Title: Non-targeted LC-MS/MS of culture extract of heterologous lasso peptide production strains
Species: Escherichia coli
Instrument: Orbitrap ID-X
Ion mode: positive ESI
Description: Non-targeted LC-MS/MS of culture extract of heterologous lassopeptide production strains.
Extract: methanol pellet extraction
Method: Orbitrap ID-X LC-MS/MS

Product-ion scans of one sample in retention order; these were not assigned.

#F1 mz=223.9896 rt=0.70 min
[218.9836,93]
[200.9729,6]
[190.9884,100]
[173.0296,4]
[172.9782,4]
[162.9936,88]
[153.0092,41]
[144.9833,5]
[134.9987,96]
[116.9883,10]
[105.0030,4]
[86.9926,3]
[55.9342,4]

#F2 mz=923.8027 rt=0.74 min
[515.8765,6]
[514.8726,9]
[447.8893,21]
[446.8867,28]
[431.9162,10]
[430.9120,25]
[379.9028,16]
[378.8996,27]
[363.9287,7]
[362.9245,19]
[244.9238,6]
[243.9288,27]
[242.9252,100]
[227.9546,13]
[226.9514,82]
[174.9380,31]
[158.9640,27]
[106.9506,18]

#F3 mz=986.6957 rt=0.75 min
[546.8237,8]
[494.8077,11]
[478.8350,37]
[462.8610,29]
[410.8491,27]
[394.8748,32]
[378.9016,8]
[343.0251,7]
[342.8605,10]
[326.8871,8]
[274.8734,59]
[258.8991,81]
[242.9251,29]
[207.0503,11]
[206.8857,17]
[190.9115,49]
[174.9374,8]
[122.9240,100]

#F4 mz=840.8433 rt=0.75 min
[484.7936,25]
[468.8203,19]
[430.9156,26]
[416.8062,22]
[400.8333,20]
[362.9272,19]
[348.8179,32]
[332.8444,59]
[316.8709,30]
[264.8565,51]
[248.8831,20]
[228.9569,29]
[226.9522,100]
[212.8429,54]
[196.8690,42]
[158.9643,36]
[122.9244,27]
[90.9766,18]

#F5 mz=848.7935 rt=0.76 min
[713.0038,13]
[588.8188,16]
[536.8041,14]
[468.8199,16]
[454.8428,13]
[452.8446,29]
[384.8560,16]
[332.8439,22]
[316.8703,28]
[270.8740,14]
[258.9001,15]
[248.8834,16]
[242.9257,24]
[226.9521,18]
[190.9121,24]
[174.9379,18]
[124.9227,26]
[122.9244,100]

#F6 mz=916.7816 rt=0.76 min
[628.7906,16]
[560.7969,29]
[558.8007,42]
[542.8257,31]
[490.8107,19]
[474.8404,30]
[406.8496,23]
[356.8347,34]
[354.8365,35]
[340.8616,33]
[338.8618,89]
[322.8883,24]
[286.8478,23]
[270.8749,39]
[258.9005,27]
[242.9262,21]
[190.9125,23]
[122.9245,100]

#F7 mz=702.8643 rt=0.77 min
[430.9224,9]
[362.9331,19]
[226.9555,100]
[226.9276,5]
[226.9165,3]
[158.9666,38]
[122.9262,5]
[90.9779,31]

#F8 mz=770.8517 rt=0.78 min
[678.6726,23]
[656.7123,21]
[610.6848,40]
[594.7122,38]
[588.7116,19]
[572.7364,33]
[544.7328,20]
[542.7161,21]
[526.7303,27]
[524.7238,19]
[520.7170,28]
[504.7421,100]
[502.7445,49]
[488.7682,30]
[486.7679,52]
[226.9521,75]
[158.9643,21]
[122.9246,28]

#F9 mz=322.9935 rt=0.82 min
[207.0081,35]
[188.9974,4]
[127.0404,96]
[109.0296,100]
[99.0452,7]
[98.9852,36]
[81.0343,21]
[71.0498,3]
[67.0185,6]

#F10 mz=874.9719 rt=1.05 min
[631.8945,13]
[551.9224,18]
[533.9147,60]
[348.0706,14]
[312.0516,21]
[280.7723,8]
[250.0957,35]
[232.0847,15]
[140.9156,6]
[136.0627,100]
[119.1432,6]
[112.0510,33]
[102.8542,5]
[97.0287,10]

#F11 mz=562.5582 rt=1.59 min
[428.0385,13]
[410.0254,9]
[393.0221,6]
[392.0151,8]
[330.0593,8]
[314.0412,6]
[312.0466,31]
[136.0627,100]

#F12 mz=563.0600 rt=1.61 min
[508.0021,3]
[428.0366,13]
[412.0156,3]
[410.0256,7]
[395.0122,6]
[394.0052,9]
[332.0481,3]
[330.0602,4]
[314.0383,29]
[312.0463,6]
[260.1187,3]
[177.0325,4]
[159.0581,3]
[136.0613,100]

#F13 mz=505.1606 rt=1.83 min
[398.1031,14]
[344.0920,26]
[327.0648,14]
[326.0815,10]
[309.0537,9]
[224.0380,14]
[198.0218,100]
[194.0259,3]
[179.0477,4]
[170.0269,7]
[169.0191,12]
[166.0500,6]
[165.0656,3]
[145.0604,3]
[129.0653,6]

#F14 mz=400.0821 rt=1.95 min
[400.0840,34]
[325.0497,10]
[288.0660,38]
[286.0511,8]
[271.0379,7]
[254.0774,14]
[242.0600,18]
[229.0285,54]
[213.0334,100]
[212.0263,7]
[211.0178,71]
[191.7750,4]
[185.0384,32]
[183.0230,5]
[169.0617,8]
[167.0275,25]
[165.0121,14]
[139.0320,6]

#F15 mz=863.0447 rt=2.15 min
[747.0567,14]
[705.0485,32]
[513.4442,11]
[394.0062,100]
[368.8316,10]
[353.0194,11]
[335.0092,11]
[330.0626,14]
[312.0507,66]
[311.9184,10]
[297.1618,12]
[136.0618,16]
[99.0991,5]

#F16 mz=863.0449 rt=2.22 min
[842.1283,11]
[747.0624,12]
[705.0471,39]
[637.9664,9]
[491.9845,9]
[463.9464,11]
[395.0145,10]
[394.8412,8]
[394.0069,100]
[384.1986,7]
[353.0211,13]
[335.0107,12]
[330.0608,30]
[312.0502,76]
[182.9491,6]
[153.8975,6]
[136.0616,11]
[98.0023,4]

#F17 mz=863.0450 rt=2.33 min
[821.0282,10]
[803.0221,9]
[777.6661,8]
[747.0598,17]
[705.0491,37]
[491.9728,9]
[473.9675,10]
[463.9448,10]
[395.0131,10]
[394.0060,100]
[335.0094,9]
[330.0604,26]
[312.0500,77]
[232.0828,8]
[206.2412,7]
[177.9351,6]
[136.0618,14]
[121.0385,4]

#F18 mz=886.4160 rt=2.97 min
[886.4225,8]
[876.1870,7]
[670.3420,100]
[653.3156,17]
[652.3303,8]
[573.2924,7]
[551.2872,9]
[437.2409,16]
[409.2404,9]
[407.7305,6]
[341.1798,9]
[324.1564,36]
[292.7154,6]
[267.0364,7]
[248.2120,6]
[227.1031,23]
[199.1071,8]
[195.1121,8]

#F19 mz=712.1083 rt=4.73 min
[694.1112,12]
[558.0949,18]
[530.0927,8]
[512.0853,12]
[489.0689,46]
[471.0583,100]
[453.0480,22]
[443.0642,17]
[425.0494,10]
[402.0363,49]
[384.0251,35]
[374.0379,8]
[356.0286,28]
[328.0286,6]
[224.0596,69]
[206.0480,6]
[178.0516,6]
[137.0248,8]

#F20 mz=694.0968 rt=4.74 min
[694.0937,15]
[607.0630,12]
[558.0789,12]
[540.0675,11]
[489.0583,57]
[471.0482,100]
[461.0630,10]
[453.0380,27]
[443.0537,47]
[425.0433,36]
[402.0278,63]
[384.0172,53]
[374.0331,20]
[356.0214,46]
[314.9964,13]
[224.0553,62]
[206.0448,19]
[137.0232,33]

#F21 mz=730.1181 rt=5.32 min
[712.1211,13]
[507.0808,35]
[489.0689,68]
[471.0583,48]
[461.0734,27]
[453.0470,16]
[443.0631,17]
[425.0490,10]
[420.0468,15]
[402.0366,51]
[384.0251,30]
[374.0420,18]
[356.0285,29]
[333.0113,13]
[315.0027,14]
[224.0596,100]
[196.0640,18]
[137.0254,21]

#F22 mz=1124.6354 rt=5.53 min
[1124.6267,28]
[926.4958,100]
[781.4584,44]
[682.3912,8]
[653.4041,4]
[583.3237,47]
[555.3297,10]
[486.2697,8]
[472.2919,8]
[455.2639,24]
[427.2708,13]
[358.2112,6]
[344.1808,7]
[342.1806,23]
[245.1283,13]
[227.1024,4]
[217.1322,11]
[120.0803,10]

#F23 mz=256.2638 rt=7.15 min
[256.2658,100]
[102.0924,6]
[88.0762,13]
[69.0696,6]
[57.0700,12]
[55.0543,7]

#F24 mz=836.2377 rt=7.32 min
[610.1273,5]
[449.0433,3]
[448.9728,100]
[388.2734,4]
[369.0063,6]
[350.9953,17]
[336.9458,5]
[307.9898,5]
[222.9144,14]
[144.0650,5]
[142.9475,7]

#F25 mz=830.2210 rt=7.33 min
[646.0348,13]
[460.9716,32]
[442.9658,100]
[381.9424,10]
[330.9318,19]
[312.9213,28]
[301.9769,8]
[252.9180,13]
[234.9104,25]

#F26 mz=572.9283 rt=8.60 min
[318.9272,100]
[316.9297,23]
[90.0172,6]
[89.0594,4]
[88.0213,92]

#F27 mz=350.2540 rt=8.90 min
[179.8561,4]
[171.1213,98]
[156.1210,6]
[143.0896,69]
[135.0846,21]
[133.1052,100]
[117.0736,7]
[115.0945,79]
[109.0323,17]
[107.0524,5]
[105.0736,43]
[91.0212,11]
[87.0630,24]
[68.9054,4]
[61.9001,4]
[60.9984,4]

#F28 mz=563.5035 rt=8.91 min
[563.5063,100]
[251.2373,17]
[233.2261,7]
[149.1326,9]
[137.1324,8]
[135.1170,19]
[123.1167,16]
[121.1012,16]
[111.1170,8]
[109.1012,43]
[107.0856,9]
[97.1011,25]
[95.0854,74]
[93.0699,15]
[85.1012,14]
[83.0854,44]
[81.0698,53]
[79.0543,13]

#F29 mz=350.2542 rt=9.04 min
[350.2567,3]
[253.7381,4]
[218.1562,7]
[195.0485,3]
[171.1199,100]
[156.1207,7]
[143.0886,74]
[135.0834,19]
[133.1041,92]
[117.0727,7]
[115.0936,75]
[109.0313,17]
[107.0521,7]
[105.0727,44]
[91.0208,16]
[87.0621,24]
[75.0259,5]

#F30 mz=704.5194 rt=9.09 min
[563.5139,100]
[503.3129,4]
[294.2824,4]
[283.1809,4]
[177.1143,5]
[135.1184,5]
[133.0880,21]
[123.1181,5]
[121.1026,4]
[109.1027,7]
[97.1019,6]
[95.0867,11]
[89.0608,28]
[83.0863,7]
[81.0709,9]

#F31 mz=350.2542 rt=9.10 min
[350.2522,4]
[218.1574,5]
[171.1198,100]
[156.1202,8]
[144.1201,3]
[143.0884,67]
[135.0833,19]
[133.1040,90]
[133.0318,5]
[121.0671,4]
[117.0727,4]
[115.0934,79]
[109.0312,15]
[107.0518,10]
[105.0727,43]
[91.0206,19]
[87.0620,22]
[75.0259,4]

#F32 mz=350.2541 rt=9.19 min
[350.2533,4]
[282.1951,3]
[218.1573,7]
[171.1199,100]
[156.1199,11]
[144.1203,5]
[143.0885,77]
[135.0833,21]
[134.0993,5]
[133.1041,92]
[117.0727,7]
[115.0935,79]
[109.0312,15]
[107.0519,6]
[105.0727,51]
[91.0206,16]
[87.0622,26]
[75.0259,5]

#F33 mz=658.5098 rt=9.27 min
[459.2846,25]
[183.1754,11]
[177.1136,11]
[133.0868,59]
[89.0602,100]
[87.0446,9]

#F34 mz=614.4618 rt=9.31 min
[415.2587,32]
[388.2759,5]
[370.2628,25]
[352.2508,9]
[322.2411,30]
[304.2307,6]
[183.1758,12]
[177.1136,13]
[144.0665,82]
[133.0868,59]
[126.0557,35]
[109.0288,4]
[108.0451,4]
[98.0599,4]
[96.0449,24]
[89.0602,100]
[87.0445,6]
[84.0450,5]

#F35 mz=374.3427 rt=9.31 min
[374.3451,52]
[282.3117,5]
[282.2821,45]
[199.9676,6]
[118.8402,4]
[91.0547,100]
[69.0324,5]

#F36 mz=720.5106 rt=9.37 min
[231.9419,3]
[201.1866,4]
[177.1147,14]
[157.1608,4]
[133.0878,47]
[131.0721,3]
[117.0925,10]
[89.0608,100]
[87.0452,13]

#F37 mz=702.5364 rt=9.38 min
[670.0649,3]
[563.5179,100]
[563.4102,5]
[294.2846,6]
[135.1188,3]
[133.0887,10]
[123.1185,3]
[121.1032,4]
[109.1026,5]
[97.1025,4]
[95.0876,11]
[93.0713,3]
[89.0615,17]
[83.0867,5]
[81.0714,10]

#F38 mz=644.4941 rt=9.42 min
[524.6370,3]
[459.2845,22]
[415.2586,5]
[208.8880,3]
[177.1136,16]
[133.0868,61]
[89.0602,100]
[87.0442,8]

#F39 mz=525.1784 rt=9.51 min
[484.1772,13]
[423.1470,3]
[285.2425,5]
[273.9786,100]
[271.9378,14]
[268.9759,4]
[240.9436,4]
[230.9363,5]
[217.9521,32]
[215.9367,10]
[215.9122,4]
[212.9469,3]
[89.0594,4]

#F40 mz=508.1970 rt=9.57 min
[508.1979,5]
[489.1251,4]
[447.1455,20]
[335.0198,6]
[321.0053,9]
[306.9890,8]
[283.0128,4]
[271.9843,100]
[265.1454,5]
[253.9719,6]
[228.9416,16]
[215.9575,52]
[213.9414,16]
[209.0843,6]
[207.9525,3]
[195.0685,6]
[181.0518,7]
[167.0371,4]

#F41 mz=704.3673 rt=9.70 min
[701.7182,3]
[563.5142,100]
[338.8897,3]
[317.9492,6]
[311.2644,16]
[294.2828,7]
[137.1335,3]
[133.0879,15]
[123.1186,5]
[121.1025,5]
[109.1025,8]
[101.0037,4]
[97.1021,6]
[95.0868,20]
[89.0608,27]
[83.0864,6]
[81.0709,14]

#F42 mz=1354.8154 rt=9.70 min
[1348.6591,3]
[452.2769,100]
[434.2666,35]
[391.2260,6]
[311.2998,4]
[311.2584,100]
[280.2625,7]
[155.0105,4]

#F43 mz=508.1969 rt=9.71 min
[508.1957,6]
[447.1442,14]
[335.0184,6]
[321.0033,11]
[306.9878,6]
[294.9886,5]
[293.9801,3]
[271.9832,100]
[269.9676,7]
[265.1463,5]
[253.9723,5]
[228.9410,17]
[215.9569,52]
[213.9413,16]
[209.0836,4]
[195.0678,6]
[181.0524,7]
[167.0367,4]

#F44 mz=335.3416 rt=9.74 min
[335.3412,72]
[243.2787,20]
[242.2755,29]
[241.2721,11]
[94.0643,5]
[93.0610,36]
[92.0576,100]
[91.0542,70]
[59.0685,27]

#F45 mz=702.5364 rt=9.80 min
[563.5139,100]
[294.2838,5]
[135.1186,3]
[133.0877,10]
[121.1023,5]
[109.1027,5]
[97.1019,4]
[95.0866,15]
[89.0608,20]
[87.0449,4]
[85.1019,3]
[83.0864,5]
[81.0709,8]

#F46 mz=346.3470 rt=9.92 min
[346.3505,80]
[316.8149,7]
[254.2867,23]
[254.2581,8]
[220.2076,12]
[178.1605,15]
[131.9154,5]
[91.0547,100]
[72.0526,5]

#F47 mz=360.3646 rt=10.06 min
[360.3624,58]
[268.3002,36]
[91.0542,100]

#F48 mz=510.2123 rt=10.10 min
[449.2040,79]
[313.2739,8]
[283.1760,5]
[271.9833,100]
[269.9680,9]
[253.9721,8]
[241.9725,8]
[230.9363,3]
[228.9403,4]
[215.9569,46]
[213.9411,13]
[211.2058,10]
[185.9900,8]
[167.9798,57]
[133.0852,3]
[124.9374,5]
[89.0597,9]

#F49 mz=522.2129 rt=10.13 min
[461.1599,25]
[325.1635,6]
[321.0038,12]
[294.9894,6]
[271.9838,100]
[269.9670,6]
[228.9391,13]
[215.9572,46]
[213.9405,8]
[209.0849,7]
[195.0677,7]
[105.0690,6]
[80.8997,5]

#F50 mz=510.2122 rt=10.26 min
[510.2112,6]
[271.9828,100]
[269.9673,10]
[253.9723,5]
[230.9362,5]
[228.9406,6]
[215.9565,49]
[213.9408,14]

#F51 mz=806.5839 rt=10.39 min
[806.5938,10]
[727.6742,3]
[635.3915,30]
[283.1761,4]
[221.1386,6]
[177.1136,21]
[175.0975,5]
[133.0868,82]
[131.0710,6]
[89.0602,100]
[87.0445,15]

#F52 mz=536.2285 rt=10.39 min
[475.1767,31]
[363.0531,8]
[349.0368,9]
[321.0038,11]
[299.0629,61]
[294.9882,10]
[281.0527,34]
[271.9840,100]
[228.9415,24]
[223.1002,9]
[223.0634,8]
[215.9574,47]
[213.9415,15]
[195.0676,11]
[181.0526,10]
[167.0551,10]
[149.0451,26]
[73.0466,12]

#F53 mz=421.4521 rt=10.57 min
[421.4565,100]
[376.2639,21]
[269.2723,4]
[239.1492,4]
[227.2032,11]
[133.0869,11]
[89.0601,31]

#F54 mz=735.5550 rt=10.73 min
[563.5146,32]
[550.3515,16]
[549.3480,12]
[548.3450,3]
[325.2799,4]
[178.1190,6]
[177.1153,9]
[167.9827,4]
[135.0928,11]
[134.0914,24]
[133.0879,53]
[95.0868,6]
[91.0654,9]
[90.0643,27]
[89.0609,100]
[88.0486,3]
[87.0452,13]

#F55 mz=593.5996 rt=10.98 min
[593.6011,6]
[338.3433,4]
[327.3386,30]
[310.3120,100]
[309.3281,33]
[282.2808,3]

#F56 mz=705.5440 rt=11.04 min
[564.5180,46]
[563.5120,3]
[506.3242,17]
[505.3207,12]
[504.3227,5]
[179.1188,3]
[178.1186,6]
[177.1151,12]
[135.0929,9]
[134.0914,21]
[133.0879,58]
[131.0716,3]
[95.0869,5]
[91.0653,11]
[90.0643,27]
[89.0609,100]
[87.0452,13]
[81.0709,5]

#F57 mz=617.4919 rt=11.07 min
[418.2671,17]
[417.2644,22]
[416.2623,7]
[179.1188,4]
[178.1170,6]
[177.1134,8]
[136.0946,3]
[135.0917,14]
[134.0903,24]
[133.0868,51]
[91.0645,12]
[90.0635,32]
[89.0602,100]
[87.0445,7]

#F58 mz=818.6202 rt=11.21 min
[650.4506,4]
[619.3652,9]
[591.3644,10]
[523.4785,4]
[517.0961,3]
[309.1915,3]
[283.1763,4]
[221.1403,8]
[205.1095,15]
[177.1135,25]
[175.0973,6]
[133.0868,98]
[131.0706,6]
[117.0918,6]
[117.0546,4]
[103.0396,10]
[101.0600,3]
[89.0602,100]

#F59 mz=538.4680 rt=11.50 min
[311.3147,4]
[310.3130,3]
[300.3101,36]
[299.3068,31]
[283.2836,100]
[282.2806,77]
[281.2963,31]
[255.2517,4]
[254.2484,4]
[89.0595,5]

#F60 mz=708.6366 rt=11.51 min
[708.6412,12]
[663.4666,14]
[607.4017,16]
[551.3391,19]
[495.2749,35]
[439.2119,12]
[327.2072,76]
[327.1612,3]
[283.1804,6]
[239.1534,5]
[177.1150,16]
[133.0879,70]
[89.0609,100]
[87.0453,6]

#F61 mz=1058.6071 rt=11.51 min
[1002.4831,7]
[731.4038,17]
[343.7027,8]
[293.1770,50]
[239.8015,7]
[237.1132,100]
[219.1053,7]
[209.1185,26]
[193.9218,6]
[105.8717,4]

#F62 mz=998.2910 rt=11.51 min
[503.1097,5]
[445.1188,8]
[429.0886,30]
[415.0360,3]
[373.0797,5]
[371.1009,26]
[359.0280,51]
[355.0695,100]
[341.0180,19]
[299.0619,35]
[285.0098,41]
[281.0509,19]
[268.9782,14]
[225.0424,11]
[223.0634,11]
[221.0839,6]
[167.0547,5]
[149.0443,15]

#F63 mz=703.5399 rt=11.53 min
[504.3190,20]
[503.3156,13]
[361.0333,8]
[358.0754,12]
[357.0751,15]
[356.0772,13]
[355.0763,10]
[301.0656,9]
[300.0686,7]
[299.0679,8]
[287.0131,6]
[177.1152,12]
[134.0913,12]
[133.0879,62]
[91.0586,8]
[90.0643,13]
[89.0609,100]
[87.0452,10]

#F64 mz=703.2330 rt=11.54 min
[374.1077,19]
[373.1074,25]
[372.1096,22]
[361.0334,24]
[360.0357,22]
[358.0754,67]
[357.0751,71]
[356.0775,71]
[355.0768,45]
[301.0657,28]
[300.0685,28]
[299.0683,27]
[287.0131,23]
[286.0161,24]
[285.0153,26]
[223.0677,20]
[133.0880,62]
[89.0609,100]

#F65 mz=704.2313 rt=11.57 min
[373.1069,32]
[363.0319,20]
[362.0339,18]
[361.0335,42]
[359.0734,42]
[358.0752,42]
[357.0750,100]
[356.0775,35]
[355.0768,32]
[302.0661,18]
[301.0658,56]
[300.0684,23]
[299.0686,27]
[287.0132,33]
[223.0677,17]
[133.0880,26]
[91.0586,35]
[89.0609,46]

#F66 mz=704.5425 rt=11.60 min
[505.3215,16]
[504.3179,11]
[373.1059,13]
[361.0335,17]
[359.0733,23]
[358.0747,26]
[357.0748,49]
[356.0770,16]
[355.0762,15]
[301.0654,18]
[287.0127,19]
[283.0547,11]
[177.1149,11]
[134.0913,18]
[133.0878,56]
[91.0585,17]
[90.0642,16]
[89.0608,100]

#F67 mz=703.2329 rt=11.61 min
[504.3199,16]
[503.3155,10]
[361.0337,12]
[358.0749,28]
[357.0748,31]
[356.0775,29]
[355.0767,18]
[301.0663,12]
[299.0679,11]
[287.0132,10]
[286.0165,11]
[285.0159,11]
[177.1152,11]
[134.0913,10]
[133.0879,57]
[90.0644,11]
[89.0609,100]
[87.0452,11]

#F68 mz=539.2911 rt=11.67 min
[539.2949,94]
[301.3153,19]
[300.3120,36]
[299.3089,18]
[284.2885,62]
[283.2856,100]
[282.3061,17]
[282.2817,36]
[281.2978,21]
[89.0600,10]

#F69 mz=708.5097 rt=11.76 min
[708.5123,91]
[663.4711,37]
[607.4067,49]
[551.3422,62]
[495.2784,100]
[495.1896,7]
[439.2148,37]
[383.1516,10]
[327.2096,64]
[327.1623,5]
[283.1819,5]
[239.1526,4]
[227.2040,3]
[177.1162,12]
[133.0887,59]
[89.0615,87]
[89.0545,13]
[87.0456,4]

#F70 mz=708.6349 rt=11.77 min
[708.6422,15]
[663.4653,26]
[607.4022,36]
[551.3392,44]
[495.2748,71]
[439.2112,29]
[383.1490,7]
[327.2071,73]
[283.1806,7]
[239.1533,6]
[227.2044,3]
[195.1249,4]
[177.1150,16]
[133.0878,71]
[89.0608,100]
[87.0451,5]

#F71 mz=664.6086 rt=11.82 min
[664.6154,10]
[608.4018,8]
[552.3379,14]
[551.3336,3]
[496.2743,26]
[495.2709,10]
[440.2123,11]
[439.2090,7]
[383.1461,4]
[283.1783,96]
[239.1513,6]
[195.1243,8]
[177.1137,11]
[133.0868,63]
[89.0602,100]
[87.0445,3]

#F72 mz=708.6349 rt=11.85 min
[708.6403,14]
[663.4647,31]
[607.4024,43]
[551.3388,60]
[495.2744,93]
[439.2118,39]
[383.1489,10]
[327.2072,60]
[327.0857,3]
[283.1799,6]
[239.1514,6]
[221.1423,3]
[195.1255,3]
[177.1151,12]
[133.0878,60]
[117.0925,5]
[89.0608,100]
[87.0449,6]

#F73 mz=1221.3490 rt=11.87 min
[430.0899,14]
[429.0919,33]
[372.1030,10]
[371.1022,27]
[360.0298,19]
[359.0294,52]
[356.0711,38]
[355.0709,100]
[341.0191,15]
[300.0625,13]
[299.0634,42]
[286.0120,13]
[285.0108,47]
[281.0530,23]
[268.9796,17]
[225.0444,11]
[223.0649,11]
[149.0450,19]

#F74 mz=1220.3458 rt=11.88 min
[445.1223,7]
[429.0889,31]
[415.0379,7]
[371.1012,24]
[359.0275,48]
[355.0695,100]
[344.9760,7]
[341.0177,19]
[299.0618,39]
[285.0096,45]
[281.0520,22]
[268.9783,13]
[239.0955,5]
[225.0428,12]
[223.0627,7]
[221.0835,7]
[167.0547,6]
[149.0442,15]
